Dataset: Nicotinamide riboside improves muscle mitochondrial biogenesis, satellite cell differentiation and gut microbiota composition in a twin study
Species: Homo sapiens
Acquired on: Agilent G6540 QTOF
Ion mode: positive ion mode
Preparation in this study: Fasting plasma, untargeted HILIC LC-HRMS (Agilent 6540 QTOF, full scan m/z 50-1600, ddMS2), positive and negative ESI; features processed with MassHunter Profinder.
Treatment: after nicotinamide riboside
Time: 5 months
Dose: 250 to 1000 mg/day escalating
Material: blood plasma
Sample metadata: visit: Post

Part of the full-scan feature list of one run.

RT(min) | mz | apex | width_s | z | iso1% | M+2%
9.71 | 243.288 | 4.8e2 | 12 | - | - | -
9.72 | 226.159 | 6.5e2 | 8 | - | - | -
9.73 | 350.325 | 6.4e2 | 20 | - | - | -
9.73 | 227.175 | 5.9e2 | 10 | - | - | -
9.73 | 255.944 | 4.9e2 | 7 | - | - | -
9.75 | 336.324 | 7.4e2 | 37 | - | - | -
9.75 | 309.224 | 4.3e2 | 7 | - | - | -
9.76 | 182.985 | 2.0e3 | 112 | - | - | -
9.76 | 288.291 | 8.5e2 | 5 | - | - | -
9.76 | 218.983 | 5.2e2 | 6 | - | - | -
9.76 | 316.321 | 3.9e2 | 8 | - | - | -
9.77 | 272.232 | 5.0e2 | 4 | - | - | -
9.78 | 157.170 | 4.4e2 | 22 | - | - | -
9.78 | 151.035 | 4.1e2 | 10 | - | - | -
9.80 | 229.199 | 6.3e2 | 5 | - | - | -
9.80 | 413.265 | 4.8e2 | 11 | - | - | -
9.80 | 166.122 | 4.5e2 | 7 | - | - | -
9.82 | 203.062 | 6.2e2 | 6 | - | - | -
9.82 | 137.071 | 5.9e2 | 17 | - | - | -
9.82 | 210.158 | 4.8e2 | 4 | - | - | -
9.82 | 439.380 | 4.1e2 | 4 | - | - | -
9.82 | 193.974 | 3.9e2 | 5 | - | - | -
9.83 | 369.383 | 4.3e2 | 9 | - | - | -
9.84 | 243.288 | 4.5e2 | 6 | - | - | -
9.84 | 181.133 | 4.1e2 | 5 | - | - | -
9.85 | 226.179 | 4.4e2 | 9 | - | - | -
9.86 | 199.137 | 5.1e2 | 5 | - | - | -
9.87 | 452.391 | 5.5e2 | 7 | - | - | -
9.88 | 103.050 | 6.5e2 | 9 | - | - | -
9.88 | 112.039 | 5.6e2 | 26 | - | - | -
9.88 | 322.286 | 5.2e2 | 16 | - | - | -
9.88 | 556.440 | 5.0e2 | 11 | - | - | -
9.88 | 295.216 | 4.0e2 | 5 | - | - | -
9.88 | 114.066 | 3.8e2 | 6 | - | - | -
9.89 | 139.049 | 3.9e2 | 9 | - | - | -
9.90 | 408.368 | 5.5e2 | 12 | - | - | -
9.90 | 483.405 | 4.2e2 | 4 | - | - | -
9.91 | 273.253 | 5.3e2 | 6 | - | - | -
9.91 | 439.381 | 5.0e2 | 5 | - | - | -
9.92 | 227.177 | 5.6e2 | 7 | - | - | -
9.92 | 143.118 | 4.9e2 | 13 | - | - | -
9.92 | 185.124 | 3.9e2 | 6 | - | - | -
9.93 | 149.024 | 1.1e3 | 7 | - | - | -
9.93 | 137.070 | 4.5e2 | 8 | - | - | -
9.94 | 141.959 | 1.5e3 | 58 | - | - | -
9.95 | 408.363 | 7.0e2 | 3 | - | - | -
9.96 | 385.347 | 5.3e2 | 6 | - | - | -
9.96 | 300.199 | 3.9e2 | 17 | - | - | -
9.97 | 413.263 | 6.4e2 | 7 | - | - | -
9.98 | 435.322 | 1.1e3 | 57 | - | - | -
9.98 | 393.291 | 4.7e2 | 20 | - | - | -
9.98 | 226.159 | 4.6e2 | 12 | - | - | -
9.98 | 111.055 | 4.5e2 | 4 | - | - | -
9.99 | 309.229 | 5.5e2 | 13 | - | - | -
10.00 | 276.196 | 8.0e2 | 34 | - | - | -
10.00 | 924.014 | 5.3e2 | 15 | - | - | -
10.00 | 157.134 | 4.2e2 | 4 | - | - | -
10.01 | 428.336 | 4.8e2 | 7 | - | - | -
10.01 | 284.295 | 3.9e2 | 7 | - | - | -
10.02 | 288.290 | 1.1e3 | 48 | - | - | -
10.03 | 312.362 | 1.2e3 | 15 | - | - | -
10.03 | 281.195 | 5.1e2 | 8 | - | - | -
10.03 | 157.170 | 4.5e2 | 11 | - | - | -
10.03 | 211.085 | 4.0e2 | 12 | - | - | -
10.04 | 142.096 | 9.7e2 | 5 | - | - | -
10.04 | 614.483 | 4.4e2 | 32 | - | - | -
10.04 | 209.138 | 4.1e2 | 8 | - | - | -
10.06 | 512.415 | 6.3e2 | 27 | - | - | -
10.06 | 754.618 | 4.3e2 | 15 | - | - | -
10.07 | 168.124 | 8.9e2 | 5 | - | - | -
10.07 | 244.189 | 7.0e2 | 6 | - | - | -
10.07 | 419.316 | 5.5e2 | 10 | - | - | -
10.08 | 199.132 | 4.9e2 | 10 | - | - | -
10.09 | 295.211 | 1.2e3 | 9 | - | - | -
10.09 | 708.507 | 4.8e2 | 10 | - | - | -
10.09 | 316.321 | 3.9e2 | 13 | - | - | -
10.10 | 150.113 | 5.4e2 | 9 | - | - | -
10.10 | 325.200 | 4.2e2 | 13 | - | - | -
10.11 | 413.265 | 5.5e2 | 15 | - | - | -
10.11 | 369.383 | 4.5e2 | 16 | - | - | -
10.12 | 284.294 | 4.4e2 | 13 | - | - | -
10.13 | 139.123 | 8.2e2 | 18 | - | - | -
10.13 | 313.366 | 4.0e2 | 31 | - | - | -
10.14 | 384.402 | 7.2e2 | 25 | - | - | -
10.14 | 227.176 | 4.5e2 | 10 | - | - | -
10.15 | 171.150 | 4.8e2 | 8 | - | - | -
10.15 | 600.468 | 4.3e2 | 4 | - | - | -
10.17 | 364.340 | 4.7e2 | 6 | - | - | -
10.18 | 287.889 | 4.3e2 | 2 | - | - | -
10.19 | 203.063 | 5.5e2 | 7 | - | - | -
10.19 | 226.161 | 4.8e2 | 4 | - | - | -
10.20 | 123.083 | 6.9e2 | 4 | - | - | -
10.20 | 384.350 | 5.2e2 | 5 | - | - | -
10.20 | 340.352 | 4.9e2 | 7 | - | - | -
10.21 | 166.122 | 5.3e2 | 5 | - | - | -
10.22 | 222.113 | 9.8e2 | 9 | - | - | -
10.23 | 212.148 | 5.0e2 | 5 | - | - | -
10.23 | 131.930 | 4.3e2 | 7 | - | - | -
10.24 | 393.290 | 5.4e2 | 9 | - | - | -
10.24 | 209.137 | 5.4e2 | 2 | - | - | -
10.25 | 382.379 | 1.1e3 | 18 | - | - | -
10.25 | 165.112 | 7.6e2 | 8 | - | - | -
10.25 | 157.133 | 5.1e2 | 7 | - | - | -
10.25 | 325.201 | 4.7e2 | 9 | - | - | -
10.25 | 111.055 | 4.2e2 | 4 | - | - | -
10.26 | 103.049 | 5.7e2 | 8 | - | - | -
10.26 | 148.111 | 4.9e2 | 12 | - | - | -
10.26 | 419.315 | 4.4e2 | 22 | - | - | -
10.28 | 157.170 | 4.2e2 | 5 | - | - | -
10.29 | 408.366 | 4.8e2 | 10 | - | - | -
10.29 | 350.326 | 4.8e2 | 16 | - | - | -
10.30 | 226.158 | 5.5e2 | 9 | - | - | -
10.30 | 322.283 | 5.1e2 | 8 | - | - | -
10.31 | 193.929 | 4.6e2 | 11 | - | - | -
10.32 | 287.888 | 4.7e2 | 7 | - | - | -
10.34 | 225.132 | 8.7e2 | 7 | - | - | -
10.34 | 384.404 | 7.5e2 | 10 | - | - | -
10.34 | 123.055 | 5.4e2 | 29 | - | - | -
10.34 | 199.129 | 5.1e2 | 13 | - | - | -
10.34 | 316.320 | 4.7e2 | 10 | - | - | -
10.34 | 266.222 | 4.2e2 | 21 | - | - | -
10.35 | 239.149 | 7.5e2 | 8 | - | - | -
10.35 | 195.186 | 5.2e2 | 17 | - | - | -
10.36 | 145.984 | 5.9e2 | 4 | - | - | -
10.36 | 143.118 | 5.0e2 | 12 | - | - | -
10.36 | 139.051 | 4.5e2 | 5 | - | - | -
10.36 | 369.384 | 4.1e2 | 13 | - | - | -
10.37 | 179.126 | 7.6e2 | 6 | - | - | -
10.37 | 145.076 | 4.4e2 | 7 | - | - | -
10.38 | 162.127 | 4.9e2 | 12 | - | - | -
10.38 | 229.201 | 4.7e2 | 6 | - | - | -
10.38 | 243.288 | 4.7e2 | 26 | - | - | -
10.38 | 157.132 | 4.2e2 | 4 | - | - | -
10.38 | 428.335 | 4.1e2 | 10 | - | - | -
10.39 | 152.118 | 1.1e3 | 23 | - | - | -
10.39 | 166.120 | 6.3e2 | 2 | - | - | -
10.41 | 312.363 | 9.9e2 | 18 | - | - | -
10.41 | 256.175 | 4.8e2 | 4 | - | - | -
10.41 | 226.176 | 4.6e2 | 7 | - | - | -
10.43 | 309.227 | 1.6e3 | 20 | - | - | -
10.44 | 312.239 | 6.6e2 | 7 | - | - | -
10.44 | 408.368 | 4.3e2 | 6 | - | - | -
10.45 | 276.197 | 9.5e2 | 11 | - | - | -
10.45 | 185.125 | 4.5e2 | 5 | - | - | -
10.45 | 380.337 | 3.9e2 | 4 | - | - | -
10.46 | 281.196 | 6.7e2 | 24 | - | - | -
10.46 | 227.175 | 5.2e2 | 13 | - | - | -
10.47 | 251.186 | 1.9e3 | 18 | - | - | -
10.47 | 435.325 | 7.9e2 | 3 | - | - | -
10.47 | 137.071 | 6.3e2 | 5 | - | - | -
10.47 | 424.361 | 4.7e2 | 25 | - | - | -
10.47 | 358.368 | 4.7e2 | 12 | - | - | -
10.47 | 708.511 | 4.5e2 | 12 | - | - | -
10.47 | 924.016 | 3.8e2 | 32 | - | - | -
10.48 | 119.089 | 1.1e3 | 23 | - | - | -
10.48 | 103.050 | 4.5e2 | 12 | - | - | -
10.48 | 196.154 | 4.3e2 | 11 | - | - | -
10.48 | 272.235 | 3.9e2 | 6 | - | - | -
10.49 | 111.056 | 5.6e2 | 2 | - | - | -
10.49 | 84.959 | 4.6e2 | 4 | - | - | -
10.49 | 151.034 | 4.3e2 | 8 | - | - | -
10.51 | 225.131 | 6.9e2 | 12 | - | - | -
10.51 | 150.112 | 5.8e2 | 33 | - | - | -
10.51 | 252.187 | 4.4e2 | 12 | - | - | -
10.52 | 384.400 | 6.9e2 | 13 | - | - | -
10.52 | 358.365 | 5.1e2 | 14 | - | - | -
10.52 | 124.038 | 4.5e2 | 7 | - | - | -
10.53 | 129.103 | 7.2e2 | 4 | - | - | -
10.53 | 191.129 | 4.3e2 | 5 | - | - | -
10.53 | 178.123 | 4.3e2 | 11 | - | - | -
10.54 | 437.345 | 9.9e2 | 46 | - | - | -
10.54 | 179.128 | 4.9e2 | 20 | - | - | -
10.54 | 196.124 | 4.9e2 | 4 | - | - | -
10.55 | 155.081 | 5.3e2 | 6 | - | - | -
10.55 | 226.160 | 4.8e2 | 7 | - | - | -
10.56 | 142.097 | 7.2e2 | 15 | - | - | -
10.56 | 203.063 | 5.7e2 | 17 | - | - | -
10.56 | 570.460 | 4.7e2 | 4 | - | - | -
10.56 | 780.629 | 4.5e2 | 10 | - | - | -
10.57 | 271.915 | 6.9e2 | 11 | - | - | -
10.57 | 336.324 | 6.2e2 | 12 | - | - | -
10.59 | 295.212 | 1.3e3 | 20 | 1 | 21 | -
10.59 | 227.177 | 5.5e2 | 5 | - | - | -
10.59 | 310.230 | 4.7e2 | 6 | - | - | -
10.60 | 208.134 | 5.8e2 | 21 | - | - | -
10.60 | 153.100 | 3.9e2 | 8 | - | - | -
10.61 | 132.102 | 9.8e2 | 8 | - | - | -
10.61 | 322.285 | 4.0e2 | 4 | - | - | -
10.62 | 123.085 | 7.1e2 | 23 | - | - | -
10.63 | 237.170 | 1.5e3 | 42 | - | - | -
10.64 | 223.154 | 1.0e3 | 9 | - | - | -
10.64 | 237.233 | 6.2e2 | 11 | - | - | -
10.64 | 111.055 | 5.7e2 | 13 | - | - | -
10.64 | 195.185 | 5.3e2 | 13 | - | - | -
10.64 | 366.372 | 4.0e2 | 5 | - | - | -
10.65 | 168.123 | 1.0e3 | 18 | - | - | -
10.65 | 165.112 | 8.4e2 | 13 | - | - | -
10.65 | 203.064 | 5.8e2 | 2 | - | - | -
10.66 | 193.143 | 1.2e3 | 29 | - | - | -
10.67 | 209.138 | 5.7e2 | 7 | - | - | -
10.67 | 218.140 | 4.4e2 | 8 | - | - | -
10.68 | 708.511 | 1.9e3 | 5 | 1 | 56 | -
10.69 | 707.490 | 8.2e2 | 6 | - | - | -
10.69 | 244.192 | 7.2e2 | 3 | - | - | -
10.69 | 563.465 | 4.4e2 | 6 | - | - | -
10.70 | 754.620 | 1.3e3 | 6 | - | - | -
10.70 | 227.175 | 7.2e2 | 9 | - | - | -
10.70 | 279.162 | 4.7e2 | 8 | - | - | -
10.71 | 769.638 | 6.9e2 | 7 | - | - | -
10.71 | 522.594 | 6.0e2 | 7 | - | - | -
10.71 | 494.565 | 4.2e2 | 3 | - | - | -
10.71 | 786.602 | 4.2e2 | 6 | - | - | -
10.73 | 794.651 | 1.9e3 | 4 | 1 | 47 | 18
10.73 | 768.636 | 7.1e2 | 7 | - | - | -
10.73 | 428.334 | 4.5e2 | 3 | - | - | -
10.73 | 728.603 | 4.3e2 | 4 | 1 | 62 | -
10.74 | 600.468 | 6.2e2 | 7 | - | - | -
10.74 | 755.620 | 6.2e2 | 9 | - | - | -
10.74 | 312.324 | 6.1e2 | 6 | - | - | -
10.74 | 770.645 | 6.0e2 | 5 | - | - | -
10.74 | 714.591 | 4.5e2 | 5 | 1 | 56 | -
10.75 | 114.091 | 8.3e2 | 6 | - | - | -
10.75 | 593.598 | 6.1e2 | 7 | - | - | -
10.75 | 784.658 | 5.9e2 | 5 | - | - | -
10.75 | 742.621 | 5.7e2 | 4 | 1 | 43 | -
10.75 | 391.338 | 4.1e2 | 7 | - | - | -
10.75 | 385.348 | 4.0e2 | 6 | - | - | -
10.76 | 112.039 | 5.9e2 | 20 | - | - | -
10.76 | 594.598 | 4.6e2 | 6 | - | - | -
10.76 | 89.059 | 4.1e2 | 9 | - | - | -
10.77 | 235.000 | 7.0e2 | 12 | - | - | -
10.77 | 131.929 | 5.9e2 | 10 | - | - | -
10.77 | 756.631 | 5.9e2 | 4 | - | - | -
10.77 | 513.415 | 4.5e2 | 6 | - | - | -
10.77 | 550.629 | 4.3e2 | 4 | - | - | -
10.77 | 516.423 | 4.3e2 | 4 | - | - | -
10.78 | 172.956 | 1.1e3 | 14 | - | - | -
10.78 | 174.955 | 5.0e2 | 11 | - | - | -
10.78 | 766.689 | 4.6e2 | 7 | - | - | -
10.78 | 620.376 | 4.0e2 | 3 | - | - | -
10.78 | 784.669 | 3.9e2 | 7 | - | - | -
10.79 | 326.342 | 4.0e2 | 4 | - | - | -
10.80 | 864.694 | 7.9e2 | 7 | - | - | -
10.82 | 880.718 | 6.2e2 | 9 | - | - | -
10.82 | 806.722 | 6.0e2 | 8 | - | - | -
10.82 | 808.735 | 5.4e2 | 9 | - | - | -
10.83 | 364.340 | 7.2e2 | 10 | - | - | -
10.83 | 683.602 | 7.2e2 | 8 | - | - | -
10.83 | 211.088 | 6.4e2 | 4 | - | - | -
10.84 | 863.692 | 1.4e3 | 5 | - | - | -
10.84 | 820.737 | 1.0e3 | 7 | - | - | -
10.84 | 700.625 | 8.5e2 | 6 | - | - | -
10.84 | 846.752 | 6.2e2 | 10 | - | - | -
10.84 | 792.706 | 5.4e2 | 10 | 1 | 71 | -
10.84 | 834.760 | 5.3e2 | 2 | 1 | 80 | -
10.85 | 222.114 | 6.7e2 | 8 | - | - | -
10.85 | 881.719 | 4.2e2 | 6 | - | - | -
10.85 | 782.715 | 4.1e2 | 4 | - | - | -
10.86 | 898.783 | 5.8e2 | 7 | - | - | -
10.86 | 847.757 | 5.7e2 | 9 | - | - | -
10.86 | 780.704 | 4.9e2 | 6 | - | - | -
10.86 | 794.717 | 4.6e2 | 7 | 1 | 73 | -
10.87 | 821.744 | 6.1e2 | 9 | - | - | -
10.87 | 200.165 | 4.1e2 | 15 | - | - | -
10.88 | 810.748 | 5.8e2 | 3 | - | - | -
10.88 | 822.754 | 5.5e2 | 9 | 1 | 70 | -
10.88 | 701.630 | 4.7e2 | 7 | - | - | -
10.88 | 872.770 | 4.4e2 | 6 | 1 | 87 | -
10.88 | 860.774 | 4.0e2 | 9 | - | - | -
10.89 | 584.472 | 7.2e2 | 10 | - | - | -
10.89 | 834.751 | 6.3e2 | 5 | - | - | -
10.89 | 900.798 | 5.7e2 | 8 | 1 | 71 | -
10.89 | 201.101 | 4.9e2 | 9 | - | - | -
10.89 | 372.274 | 4.2e2 | 12 | - | - | -
10.89 | 429.335 | 4.1e2 | 5 | - | - | -
10.89 | 245.194 | 4.0e2 | 5 | - | - | -
10.89 | 672.529 | 3.9e2 | 6 | - | - | -
10.90 | 848.769 | 6.2e2 | 10 | - | - | -
10.91 | 279.161 | 5.9e2 | 6 | - | - | -
10.91 | 516.426 | 4.4e2 | 20 | - | - | -
10.92 | 902.817 | 5.1e2 | 9 | - | - | -
10.92 | 601.470 | 4.6e2 | 14 | - | - | -
10.92 | 294.205 | 4.0e2 | 10 | - | - | -
10.93 | 212.147 | 1.2e3 | 8 | - | - | -
10.93 | 874.783 | 5.7e2 | 11 | - | - | -
10.93 | 924.016 | 5.2e2 | 21 | - | - | -
10.93 | 337.329 | 5.0e2 | 5 | - | - | -
10.94 | 644.490 | 7.4e2 | 9 | - | - | -
10.96 | 297.243 | 7.6e2 | 15 | - | - | -
10.96 | 541.452 | 5.0e2 | 12 | - | - | -
10.96 | 225.125 | 4.4e2 | 5 | - | - | -
10.97 | 251.154 | 7.6e2 | 4 | - | - | -
10.97 | 300.201 | 5.0e2 | 9 | - | - | -
10.98 | 372.278 | 4.3e2 | 7 | - | - | -
10.99 | 601.466 | 6.3e2 | 8 | - | - | -
10.99 | 688.519 | 5.3e2 | 9 | - | - | -
10.99 | 123.055 | 5.2e2 | 32 | - | - | -
10.99 | 277.197 | 4.9e2 | 7 | - | - | -
10.99 | 532.292 | 4.2e2 | 7 | - | - | -
10.99 | 408.330 | 4.1e2 | 3 | - | - | -
11.00 | 169.085 | 6.4e2 | 3 | - | - | -
11.00 | 89.060 | 5.2e2 | 4 | - | - | -
11.00 | 440.376 | 4.6e2 | 5 | - | - | -
11.01 | 83.060 | 4.0e2 | 4 | - | - | -
11.02 | 223.988 | 5.7e2 | 12 | - | - | -
11.02 | 564.360 | 4.4e2 | 13 | - | - | -
11.03 | 298.310 | 7.3e2 | 11 | - | - | -
11.03 | 659.504 | 6.7e2 | 6 | - | - | -
11.03 | 670.555 | 5.3e2 | 6 | - | - | -
11.03 | 272.260 | 4.0e2 | 3 | - | - | -
11.04 | 385.350 | 7.5e2 | 6 | - | - | -
11.04 | 365.346 | 5.6e2 | 11 | - | - | -
11.04 | 364.308 | 5.2e2 | 6 | - | - | -
11.04 | 632.417 | 4.8e2 | 11 | - | - | -
11.04 | 400.305 | 4.4e2 | 3 | - | - | -
11.04 | 602.370 | 4.3e2 | 12 | - | - | -
11.04 | 199.130 | 3.9e2 | 7 | - | - | -
11.05 | 513.422 | 8.0e2 | 4 | - | - | -
11.05 | 607.392 | 6.4e2 | 23 | - | - | -
11.05 | 288.254 | 5.7e2 | 14 | - | - | -
11.05 | 419.315 | 4.4e2 | 17 | - | - | -
11.05 | 172.133 | 4.1e2 | 21 | - | - | -
11.06 | 412.254 | 7.0e2 | 10 | - | - | -
11.06 | 382.243 | 6.0e2 | 15 | - | - | -
11.06 | 172.170 | 5.0e2 | 4 | - | - | -
11.06 | 237.230 | 4.7e2 | 10 | - | - | -
11.06 | 498.408 | 4.3e2 | 10 | - | - | -
11.07 | 279.158 | 7.0e2 | 18 | - | - | -
11.07 | 313.329 | 6.0e2 | 29 | - | - | -
11.07 | 472.276 | 5.5e2 | 10 | - | - | -
11.07 | 732.546 | 5.2e2 | 22 | - | - | -
11.07 | 547.398 | 5.1e2 | 24 | - | - | -
11.07 | 270.118 | 4.5e2 | 18 | - | - | -
11.07 | 283.183 | 4.3e2 | 4 | - | - | -
11.07 | 532.300 | 3.9e2 | 7 | - | - | -
11.08 | 618.366 | 7.4e2 | 7 | - | - | -
11.08 | 309.296 | 6.9e2 | 6 | - | - | -
11.08 | 352.319 | 5.7e2 | 10 | - | - | -
11.08 | 216.196 | 5.7e2 | 12 | - | - | -
11.08 | 135.065 | 4.1e2 | 5 | - | - | -
11.09 | 169.086 | 6.2e2 | 5 | - | - | -
11.09 | 107.070 | 4.5e2 | 7 | - | - | -
11.09 | 341.356 | 4.4e2 | 9 | - | - | -
11.09 | 711.211 | 4.1e2 | 16 | - | - | -
11.09 | 452.359 | 4.0e2 | 6 | - | - | -
11.10 | 386.252 | 8.1e2 | 16 | - | - | -
11.10 | 237.233 | 6.4e2 | 6 | - | - | -
11.10 | 442.262 | 6.0e2 | 18 | - | - | -
11.10 | 347.315 | 6.0e2 | 14 | - | - | -
11.10 | 746.560 | 5.1e2 | 16 | - | - | -
11.10 | 315.113 | 4.1e2 | 4 | - | - | -
11.10 | 206.142 | 3.8e2 | 6 | - | - | -
11.11 | 620.375 | 1.1e3 | 19 | 1 | 61 | -
11.11 | 245.193 | 7.8e2 | 19 | - | - | -
11.11 | 243.209 | 5.8e2 | 5 | - | - | -
11.11 | 123.054 | 5.3e2 | 4 | - | - | -
11.11 | 256.226 | 5.1e2 | 15 | - | - | -
11.11 | 290.286 | 4.8e2 | 7 | - | - | -
11.11 | 165.111 | 4.3e2 | 6 | - | - | -
11.11 | 311.184 | 4.1e2 | 10 | - | - | -
11.11 | 263.164 | 3.9e2 | 6 | - | - | -
11.12 | 453.397 | 1.1e3 | 24 | - | - | -
11.12 | 469.394 | 8.2e2 | 5 | - | - | -
11.12 | 212.164 | 7.5e2 | 9 | - | - | -
11.12 | 502.286 | 5.5e2 | 11 | - | - | -
11.12 | 133.077 | 5.5e2 | 16 | - | - | -
11.12 | 442.266 | 5.3e2 | 10 | - | - | -
11.12 | 267.171 | 4.6e2 | 4 | - | - | -
11.12 | 208.169 | 4.3e2 | 6 | - | - | -
11.12 | 327.199 | 4.1e2 | 5 | - | - | -
11.13 | 326.341 | 1.1e3 | 17 | 1 | 37 | -
11.13 | 497.424 | 8.8e2 | 16 | - | - | -
11.13 | 422.348 | 5.8e2 | 24 | - | - | -
11.13 | 224.126 | 5.6e2 | 5 | - | - | -
11.13 | 372.348 | 5.5e2 | 10 | - | - | -
11.13 | 318.024 | 5.3e2 | 11 | - | - | -
11.13 | 135.056 | 5.2e2 | 4 | - | - | -
11.13 | 147.090 | 4.6e2 | 6 | - | - | -
11.13 | 440.384 | 3.9e2 | 5 | - | - | -
11.14 | 675.676 | 1.0e3 | 62 | - | - | -
11.14 | 703.541 | 5.4e2 | 12 | - | - | -
11.15 | 309.299 | 8.0e2 | 15 | - | - | -
11.15 | 498.401 | 6.1e2 | 8 | - | - | -
11.15 | 608.388 | 3.8e2 | 16 | - | - | -
11.16 | 513.419 | 1.2e3 | 43 | - | - | -
11.16 | 322.284 | 8.6e2 | 7 | - | - | -
11.16 | 256.175 | 8.4e2 | 11 | - | - | -
11.16 | 388.256 | 6.8e2 | 12 | - | - | -
11.16 | 251.156 | 6.7e2 | 8 | - | - | -
11.16 | 198.185 | 6.4e2 | 4 | - | - | -
11.16 | 327.205 | 4.0e2 | 4 | - | - | -
11.16 | 437.372 | 3.8e2 | 7 | - | - | -
11.17 | 564.356 | 5.5e2 | 13 | - | - | -
11.17 | 430.390 | 4.2e2 | 13 | - | - | -
11.18 | 114.055 | 1.4e3 | 4 | - | - | -
11.18 | 300.290 | 6.9e2 | 4 | - | - | -
11.18 | 223.216 | 4.3e2 | 13 | - | - | -
11.19 | 432.281 | 6.8e2 | 25 | - | - | -
11.19 | 137.070 | 6.4e2 | 23 | - | - | -
11.19 | 410.346 | 4.4e2 | 10 | - | - | -
